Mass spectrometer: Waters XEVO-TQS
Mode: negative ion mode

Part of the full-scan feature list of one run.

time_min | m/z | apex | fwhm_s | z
0.26 | 293.081 | 1.6e6 | 11 | -
0.26 | 174.709 | 1.4e6 | 18 | -
0.26 | 256.462 | 1.4e6 | 13 | -
0.35 | 135.847 | 1.5e6 | 37 | -
0.44 | 252.749 | 1.1e6 | 18 | -
0.53 | 117.217 | 1.7e6 | 37 | -
0.57 | 158.383 | 1.6e6 | 24 | -
0.62 | 99.866 | 1.7e6 | 24 | -
0.62 | 170.612 | 1.7e6 | 97 | -
0.70 | 267.218 | 1.4e6 | 137 | -
0.79 | 135.911 | 1.6e6 | 24 | -
0.79 | 137.896 | 1.4e6 | 58 | -
0.79 | 266.513 | 1.4e6 | 37 | -
0.84 | 292.889 | 1.3e6 | 32 | -
0.92 | 123.939 | 1.6e6 | 53 | -
0.92 | 88.918 | 1.5e6 | 24 | -
0.97 | 114.528 | 1.6e6 | 37 | -
0.97 | 264.657 | 1.4e6 | 18 | -
0.97 | 123.811 | 1.2e6 | 40 | -
0.97 | 499.207 | 1.2e6 | 21 | -
1.01 | 267.282 | 1.5e6 | 40 | -
1.01 | 92.567 | 1.2e6 | 24 | -
1.05 | 137.256 | 1.7e6 | 47 | -
1.05 | 266.769 | 1.6e6 | 105 | -
1.05 | 266.961 | 1.6e6 | 29 | -
1.05 | 136.552 | 1.6e6 | 24 | -
1.05 | 293.209 | 1.5e6 | 21 | -
1.05 | 284.566 | 1.1e6 | 37 | -
1.10 | 187.129 | 9.9e5 | 24 | -
1.14 | 135.847 | 1.7e6 | 97 | -
1.19 | 240.906 | 1.6e6 | 21 | -
1.19 | 269.266 | 1.5e6 | 24 | -
1.19 | 136.680 | 1.4e6 | 29 | -
1.23 | 88.726 | 1.2e6 | 26 | -
1.23 | 119.073 | 1.2e6 | 34 | -
1.23 | 137.832 | 1.0e6 | 21 | -
1.32 | 232.775 | 1.7e6 | 37 | -
1.32 | 241.162 | 1.6e6 | 18 | -
1.32 | 156.975 | 1.6e6 | 21 | -
1.32 | 136.808 | 1.4e6 | 24 | -
1.36 | 125.668 | 1.6e6 | 21 | -
1.36 | 269.202 | 1.6e6 | 50 | -
1.36 | 121.122 | 1.5e6 | 24 | -
1.36 | 94.744 | 1.2e6 | 18 | -
1.41 | 266.833 | 1.4e6 | 32 | -
1.41 | 135.911 | 1.4e6 | 34 | -
1.41 | 169.139 | 1.2e6 | 40 | -
1.41 | 268.626 | 1.2e6 | 26 | -
1.45 | 118.881 | 1.5e6 | 42 | -
1.45 | 479.555 | 1.2e6 | 37 | -
1.49 | 232.967 | 1.6e6 | 53 | -
1.54 | 283.798 | 1.6e6 | 69 | -
1.58 | 121.058 | 1.6e6 | 18 | -
1.58 | 168.627 | 1.6e6 | 84 | -
1.58 | 120.994 | 1.5e6 | 92 | -
1.58 | 119.137 | 1.4e6 | 45 | -
1.58 | 249.036 | 1.1e6 | 24 | -
1.63 | 116.897 | 1.5e6 | 16 | -
1.63 | 690.979 | 1.5e6 | 32 | -
1.63 | 498.183 | 1.5e6 | 29 | -
1.63 | 152.301 | 1.4e6 | 40 | -
1.63 | 264.721 | 1.3e6 | 21 | -
1.63 | 241.226 | 1.3e6 | 34 | -
1.67 | 265.233 | 1.5e6 | 61 | -
1.67 | 325.089 | 1.5e6 | 24 | -
1.71 | 168.755 | 1.6e6 | 29 | -
1.71 | 146.475 | 1.5e6 | 29 | -
1.71 | 269.010 | 1.4e6 | 29 | -
1.71 | 116.704 | 1.4e6 | 26 | -
1.71 | 281.109 | 1.3e6 | 21 | -
1.76 | 118.689 | 1.6e6 | 32 | -
1.76 | 297.178 | 1.5e6 | 24 | -
1.76 | 123.875 | 1.3e6 | 37 | -
1.76 | 171.188 | 1.2e6 | 55 | -
1.80 | 158.832 | 1.6e6 | 34 | -
1.80 | 168.499 | 1.3e6 | 24 | -
1.85 | 114.528 | 1.5e6 | 18 | -
1.85 | 120.930 | 1.4e6 | 18 | -
1.85 | 297.242 | 1.1e6 | 18 | -
1.89 | 89.046 | 1.6e6 | 26 | -
1.89 | 227.206 | 1.6e6 | 108 | -
1.89 | 268.690 | 1.5e6 | 24 | -
1.89 | 125.796 | 1.5e6 | 16 | -
1.89 | 256.526 | 1.4e6 | 87 | -
1.89 | 158.639 | 1.3e6 | 34 | -
1.89 | 158.703 | 1.1e6 | 13 | -
1.89 | 227.398 | 1.1e6 | 11 | -
1.89 | 171.316 | 9.8e5 | 24 | -
1.93 | 156.911 | 1.3e6 | 18 | -
1.93 | 118.625 | 1.1e6 | 29 | -
1.93 | 123.427 | 1.0e6 | 24 | -
1.98 | 311.070 | 1.6e6 | 55 | -
1.98 | 124.003 | 1.1e6 | 18 | -
1.98 | 138.152 | 9.6e5 | 21 | -
2.02 | 690.723 | 1.4e6 | 32 | -
2.02 | 499.207 | 1.2e6 | 26 | -
2.02 | 281.237 | 1.1e6 | 21 | -
2.06 | 232.647 | 1.5e6 | 58 | -
2.11 | 421.944 | 8.2e5 | 24 | -
2.15 | 156.783 | 1.4e6 | 21 | -
2.15 | 232.775 | 1.4e6 | 45 | -
2.15 | 116.833 | 1.3e6 | 37 | -
2.20 | 116.897 | 1.6e6 | 47 | -
2.24 | 226.950 | 1.4e6 | 21 | -
2.24 | 123.619 | 1.2e6 | 18 | -
2.24 | 124.067 | 1.1e6 | 26 | -
2.28 | 121.058 | 1.6e6 | 34 | -
2.28 | 180.983 | 1.1e6 | 32 | -
2.28 | 88.662 | 1.0e6 | 13 | -
2.28 | 292.761 | 1.0e6 | 26 | -
2.33 | 283.862 | 1.5e6 | 21 | -
2.33 | 151.725 | 1.5e6 | 124 | -
2.33 | 116.640 | 1.4e6 | 24 | -
2.33 | 201.086 | 1.4e6 | 42 | -
2.33 | 117.089 | 1.4e6 | 26 | -
2.33 | 266.577 | 1.3e6 | 42 | -
2.37 | 268.754 | 1.6e6 | 58 | -
2.37 | 269.202 | 1.6e6 | 42 | -
2.37 | 298.970 | 1.5e6 | 21 | -
2.37 | 281.173 | 1.2e6 | 16 | -
2.42 | 120.674 | 9.8e5 | 21 | -
2.46 | 265.169 | 1.5e6 | 66 | -
2.46 | 121.250 | 1.4e6 | 42 | -
2.46 | 128.101 | 1.4e6 | 45 | -
2.46 | 240.970 | 1.3e6 | 24 | -
2.46 | 123.939 | 1.1e6 | 13 | -
2.50 | 256.590 | 1.2e6 | 18 | -
2.50 | 268.882 | 1.1e6 | 32 | -
2.55 | 168.499 | 1.6e6 | 58 | -
2.55 | 137.192 | 1.6e6 | 69 | -
2.55 | 478.915 | 1.4e6 | 24 | -
2.55 | 158.703 | 1.3e6 | 24 | -
2.55 | 157.231 | 1.2e6 | 13 | -
2.55 | 338.853 | 1.1e6 | 24 | -
2.59 | 156.847 | 1.5e6 | 90 | -
2.59 | 292.697 | 1.5e6 | 61 | -
2.59 | 172.404 | 1.5e6 | 18 | -
2.59 | 479.427 | 1.4e6 | 26 | -
2.59 | 121.186 | 1.4e6 | 53 | -
2.59 | 135.783 | 1.3e6 | 47 | -
2.64 | 264.785 | 1.2e6 | 16 | -
2.64 | 196.860 | 1.1e6 | 11 | -
2.64 | 137.704 | 9.9e5 | 18 | -
2.68 | 241.098 | 1.6e6 | 105 | -
2.68 | 265.297 | 1.4e6 | 34 | -
2.68 | 115.232 | 1.3e6 | 34 | -
2.68 | 123.555 | 1.3e6 | 47 | -
2.68 | 125.860 | 9.3e5 | 34 | -
2.72 | 136.680 | 1.5e6 | 50 | -
2.72 | 128.037 | 1.2e6 | 26 | -
2.72 | 479.299 | 8.8e5 | 16 | -
2.72 | 232.583 | 8.3e5 | 13 | -
2.77 | 93.336 | 1.6e6 | 40 | -
2.77 | 137.832 | 1.5e6 | 24 | -
2.77 | 95.192 | 1.3e6 | 40 | -
2.81 | 256.398 | 1.6e6 | 26 | -
2.81 | 171.188 | 1.4e6 | 21 | -
2.81 | 127.973 | 1.4e6 | 61 | -
2.86 | 284.054 | 1.6e6 | 24 | -
2.86 | 256.462 | 1.5e6 | 34 | -
2.86 | 265.105 | 1.2e6 | 47 | -
2.90 | 479.043 | 1.6e6 | 61 | -
2.90 | 498.311 | 1.5e6 | 100 | -
2.90 | 232.455 | 1.5e6 | 29 | -
2.90 | 284.246 | 1.4e6 | 40 | -
2.90 | 156.783 | 1.3e6 | 29 | -
2.94 | 170.996 | 1.5e6 | 71 | -
2.99 | 118.881 | 1.6e6 | 32 | -
2.99 | 123.811 | 1.5e6 | 66 | -
2.99 | 269.330 | 7.2e5 | 24 | -
3.03 | 138.152 | 1.6e6 | 18 | -
3.03 | 117.089 | 1.2e6 | 26 | -
3.03 | 186.681 | 1.2e6 | 18 | -
3.03 | 174.901 | 7.9e5 | 21 | -
3.07 | 156.975 | 1.5e6 | 37 | -
3.07 | 232.263 | 1.3e6 | 21 | -
3.07 | 232.967 | 1.2e6 | 29 | -
3.07 | 283.798 | 1.1e6 | 18 | -
3.12 | 124.067 | 1.6e6 | 37 | -
3.12 | 266.833 | 1.6e6 | 66 | -
3.12 | 151.597 | 1.5e6 | 58 | -
3.12 | 264.913 | 1.5e6 | 55 | -
3.12 | 499.143 | 1.2e6 | 18 | -
3.12 | 92.631 | 1.1e6 | 29 | -
3.12 | 146.475 | 1.0e6 | 29 | -
3.16 | 268.882 | 1.6e6 | 29 | -
3.16 | 137.256 | 1.5e6 | 124 | -
3.16 | 158.960 | 1.3e6 | 29 | -
3.16 | 88.662 | 1.2e6 | 47 | -
3.21 | 92.823 | 1.5e6 | 34 | -
3.21 | 124.131 | 1.2e6 | 34 | -
3.21 | 240.842 | 1.1e6 | 58 | -
3.21 | 479.107 | 1.1e6 | 18 | -
3.25 | 201.150 | 1.6e6 | 18 | -
3.25 | 216.386 | 1.5e6 | 21 | -
3.25 | 478.851 | 1.4e6 | 32 | -
3.25 | 128.165 | 1.3e6 | 18 | -
3.25 | 157.167 | 1.3e6 | 92 | -
3.25 | 168.563 | 1.3e6 | 76 | -
3.25 | 137.320 | 1.2e6 | 58 | -
3.29 | 232.711 | 1.7e6 | 26 | -
3.29 | 477.699 | 1.5e6 | 24 | -
3.29 | 154.926 | 1.3e6 | 21 | -
3.29 | 265.361 | 1.3e6 | 26 | -
3.29 | 267.282 | 8.1e5 | 16 | -
3.34 | 135.975 | 1.5e6 | 42 | -
3.34 | 168.627 | 1.5e6 | 42 | -
3.34 | 116.897 | 1.2e6 | 29 | -
3.38 | 200.958 | 1.6e6 | 26 | -
3.38 | 200.894 | 1.5e6 | 111 | -
3.38 | 119.201 | 1.4e6 | 34 | -
3.38 | 187.257 | 1.1e6 | 42 | -
3.38 | 170.740 | 1.1e6 | 18 | -
3.38 | 187.129 | 1.1e6 | 24 | -
3.38 | 173.300 | 1.1e6 | 21 | -
3.38 | 478.979 | 9.1e5 | 24 | -
3.43 | 169.139 | 1.5e6 | 11 | -
3.43 | 232.775 | 1.3e6 | 90 | -
3.47 | 186.873 | 1.7e6 | 37 | -
3.47 | 135.783 | 1.6e6 | 29 | -
3.47 | 88.726 | 1.6e6 | 13 | -
3.47 | 116.833 | 1.4e6 | 29 | -
3.47 | 340.581 | 1.3e6 | 18 | -
3.47 | 266.897 | 1.3e6 | 61 | -
3.47 | 118.945 | 1.2e6 | 32 | -
3.51 | 124.003 | 1.4e6 | 42 | -
3.51 | 479.299 | 1.3e6 | 24 | -
3.51 | 217.411 | 1.3e6 | 21 | -
3.51 | 256.398 | 1.2e6 | 29 | -
3.51 | 284.438 | 1.2e6 | 29 | -
3.56 | 128.037 | 1.5e6 | 45 | -
3.56 | 60.043 | 1.3e6 | 26 | -
3.56 | 264.657 | 1.2e6 | 32 | -
3.56 | 256.206 | 1.1e6 | 16 | -
3.60 | 126.244 | 1.4e6 | 21 | -
3.60 | 267.025 | 1.3e6 | 58 | -
3.60 | 95.064 | 1.2e6 | 61 | -
3.60 | 280.981 | 8.5e5 | 21 | -
3.65 | 92.823 | 1.7e6 | 42 | -
3.65 | 267.089 | 1.6e6 | 53 | -
3.65 | 141.417 | 1.2e6 | 42 | -
3.65 | 235.144 | 1.1e6 | 21 | -
3.65 | 126.116 | 9.6e5 | 24 | -
3.69 | 92.695 | 1.6e6 | 26 | -
3.69 | 269.074 | 1.4e6 | 71 | -
3.69 | 156.783 | 1.3e6 | 29 | -
3.69 | 498.567 | 1.3e6 | 18 | -
3.69 | 268.754 | 1.2e6 | 21 | -
3.69 | 233.224 | 1.2e6 | 63 | -
3.73 | 340.709 | 1.1e6 | 37 | -
3.73 | 498.439 | 1.1e6 | 71 | -
3.73 | 341.285 | 1.0e6 | 29 | -
3.73 | 151.661 | 9.5e5 | 18 | -
3.73 | 159.152 | 8.6e5 | 26 | -
3.78 | 88.662 | 1.7e6 | 29 | -
3.78 | 152.109 | 1.5e6 | 50 | -
3.78 | 116.897 | 1.4e6 | 24 | -
3.78 | 216.386 | 1.3e6 | 37 | -
3.78 | 187.001 | 1.2e6 | 58 | -
3.78 | 241.162 | 1.1e6 | 24 | -
3.82 | 116.640 | 1.5e6 | 45 | -
3.82 | 170.932 | 1.0e6 | 40 | -
3.87 | 253.326 | 1.3e6 | 26 | -
3.87 | 118.881 | 1.3e6 | 34 | -
3.87 | 292.825 | 1.3e6 | 18 | -
3.87 | 152.301 | 1.1e6 | 40 | -
3.87 | 172.212 | 1.0e6 | 37 | -
3.87 | 123.491 | 9.4e5 | 18 | -
3.91 | 93.208 | 1.7e6 | 21 | -
3.91 | 340.901 | 1.5e6 | 37 | -
3.91 | 227.142 | 1.2e6 | 53 | -
3.91 | 212.993 | 8.0e5 | 18 | -
3.95 | 264.913 | 1.6e6 | 18 | -
3.95 | 168.691 | 1.6e6 | 103 | -
3.95 | 157.231 | 1.4e6 | 26 | -
3.95 | 264.721 | 1.3e6 | 21 | -
3.95 | 256.014 | 1.3e6 | 50 | -
3.95 | 128.229 | 1.3e6 | 26 | -
3.95 | 340.837 | 1.2e6 | 76 | -
3.95 | 268.946 | 1.1e6 | 21 | -
3.95 | 265.233 | 9.6e5 | 18 | -
4.00 | 95.192 | 1.7e6 | 26 | -
4.00 | 267.282 | 1.6e6 | 26 | -
4.00 | 498.503 | 1.4e6 | 32 | -
4.00 | 125.668 | 1.3e6 | 26 | -
4.00 | 284.310 | 1.3e6 | 29 | -
4.00 | 157.039 | 1.2e6 | 13 | -
4.04 | 146.475 | 1.6e6 | 34 | -
4.04 | 200.829 | 1.4e6 | 50 | -
4.08 | 88.726 | 1.5e6 | 40 | -
4.08 | 227.014 | 1.4e6 | 21 | -
4.08 | 265.297 | 1.4e6 | 24 | -
4.08 | 127.845 | 1.3e6 | 18 | -
4.08 | 136.680 | 1.3e6 | 61 | -
4.08 | 94.680 | 1.0e6 | 24 | -
4.08 | 123.875 | 1.0e6 | 18 | -
4.13 | 241.162 | 1.4e6 | 26 | -
4.13 | 186.681 | 1.4e6 | 45 | -
4.13 | 186.809 | 1.3e6 | 34 | -
4.13 | 156.591 | 1.3e6 | 29 | -
4.13 | 499.143 | 8.9e5 | 18 | -
4.17 | 498.567 | 1.2e6 | 55 | -
4.17 | 124.003 | 1.2e6 | 16 | -
4.17 | 227.206 | 8.0e5 | 18 | -
4.22 | 265.233 | 1.6e6 | 40 | -
4.22 | 151.917 | 1.5e6 | 37 | -
4.22 | 451.454 | 1.1e6 | 26 | -
4.22 | 172.276 | 1.1e6 | 18 | -
4.22 | 125.988 | 9.3e5 | 26 | -
4.26 | 232.967 | 1.1e6 | 32 | -
4.30 | 114.528 | 1.6e6 | 37 | -
4.35 | 135.847 | 1.4e6 | 45 | -
4.35 | 118.817 | 1.4e6 | 74 | -
4.35 | 241.098 | 1.4e6 | 24 | -
4.35 | 187.193 | 1.0e6 | 13 | -
4.35 | 241.354 | 9.5e5 | 26 | -
4.39 | 152.173 | 1.6e6 | 18 | -
4.39 | 88.790 | 1.6e6 | 32 | -
4.39 | 232.903 | 1.4e6 | 42 | -
4.39 | 201.214 | 1.2e6 | 29 | -
4.39 | 171.124 | 9.5e5 | 21 | -
4.44 | 88.918 | 1.6e6 | 13 | -
4.44 | 340.965 | 1.4e6 | 24 | -
4.44 | 341.285 | 1.2e6 | 29 | -
4.44 | 92.567 | 1.2e6 | 40 | -
4.48 | 341.093 | 1.4e6 | 90 | -
4.48 | 135.911 | 1.3e6 | 32 | -
4.48 | 196.540 | 1.2e6 | 18 | -
4.52 | 154.926 | 1.5e6 | 29 | -
4.52 | 135.975 | 1.4e6 | 18 | -
4.52 | 268.754 | 1.4e6 | 18 | -
4.52 | 127.652 | 1.1e6 | 26 | -
4.52 | 266.577 | 8.3e5 | 24 | -
4.57 | 89.238 | 1.4e6 | 29 | -
4.57 | 89.174 | 1.3e6 | 58 | -
4.57 | 256.206 | 1.3e6 | 90 | -
4.57 | 127.909 | 1.2e6 | 53 | -
4.57 | 121.378 | 1.2e6 | 37 | -
4.57 | 92.759 | 1.2e6 | 34 | -
4.57 | 171.444 | 1.1e6 | 16 | -
4.57 | 266.641 | 1.1e6 | 26 | -
4.57 | 283.862 | 1.0e6 | 42 | -
4.57 | 155.054 | 9.2e5 | 24 | -
4.57 | 340.517 | 8.1e5 | 21 | -
4.61 | 127.717 | 1.5e6 | 42 | -
4.61 | 211.009 | 1.4e6 | 13 | -
4.61 | 266.705 | 1.4e6 | 32 | -
4.61 | 171.572 | 1.3e6 | 45 | -
4.61 | 196.860 | 1.1e6 | 29 | -
4.66 | 211.073 | 1.4e6 | 21 | -
4.66 | 200.765 | 1.1e6 | 45 | -
4.66 | 135.655 | 1.0e6 | 26 | -
4.66 | 201.342 | 9.4e5 | 21 | -
4.70 | 255.694 | 1.7e6 | 103 | -
4.70 | 121.314 | 1.6e6 | 174 | -
4.70 | 92.823 | 1.5e6 | 26 | -
4.70 | 187.001 | 1.5e6 | 26 | -
4.70 | 227.014 | 1.4e6 | 16 | -
4.70 | 89.302 | 1.4e6 | 24 | -
4.70 | 118.753 | 1.3e6 | 13 | -
4.70 | 158.703 | 1.0e6 | 37 | -
4.70 | 233.160 | 1.0e6 | 45 | -
4.70 | 293.017 | 8.8e5 | 13 | -
4.74 | 92.888 | 1.1e6 | 24 | -
4.74 | 159.088 | 1.0e6 | 34 | -
4.79 | 186.809 | 1.7e6 | 45 | -
4.79 | 157.167 | 1.3e6 | 26 | -
4.79 | 127.781 | 1.2e6 | 32 | -
4.79 | 92.695 | 1.2e6 | 26 | -
4.79 | 92.631 | 1.1e6 | 13 | -
4.79 | 128.229 | 1.1e6 | 29 | -
4.79 | 253.005 | 1.0e6 | 13 | -
4.79 | 88.598 | 9.0e5 | 29 | -
4.79 | 136.104 | 7.2e5 | 18 | -
4.83 | 187.385 | 1.1e6 | 29 | -
4.83 | 214.914 | 1.0e6 | 21 | -
4.83 | 136.168 | 9.7e5 | 32 | -
4.83 | 135.975 | 7.8e5 | 21 | -
4.88 | 136.040 | 1.6e6 | 34 | -
4.88 | 196.668 | 1.2e6 | 40 | -
4.88 | 283.926 | 1.1e6 | 29 | -
4.88 | 187.193 | 1.0e6 | 13 | -
4.88 | 264.721 | 9.6e5 | 24 | -
4.92 | 478.595 | 1.3e6 | 50 | -
4.92 | 197.244 | 1.1e6 | 24 | -
4.92 | 284.054 | 1.1e6 | 18 | -
5.01 | 256.462 | 1.5e6 | 71 | -
5.01 | 284.246 | 1.2e6 | 18 | -
5.01 | 169.267 | 1.1e6 | 32 | -
5.01 | 187.065 | 1.1e6 | 18 | -
5.01 | 135.719 | 8.5e5 | 18 | -
5.01 | 151.917 | 8.4e5 | 34 | -
5.05 | 128.293 | 1.6e6 | 18 | -
5.05 | 269.010 | 1.4e6 | 50 | -
5.05 | 117.153 | 1.2e6 | 45 | -
5.05 | 187.129 | 1.1e6 | 32 | -
5.05 | 196.732 | 1.0e6 | 21 | -
5.05 | 134.951 | 1.0e6 | 21 | -
5.05 | 451.518 | 9.7e5 | 16 | -
5.09 | 255.822 | 1.7e6 | 40 | -
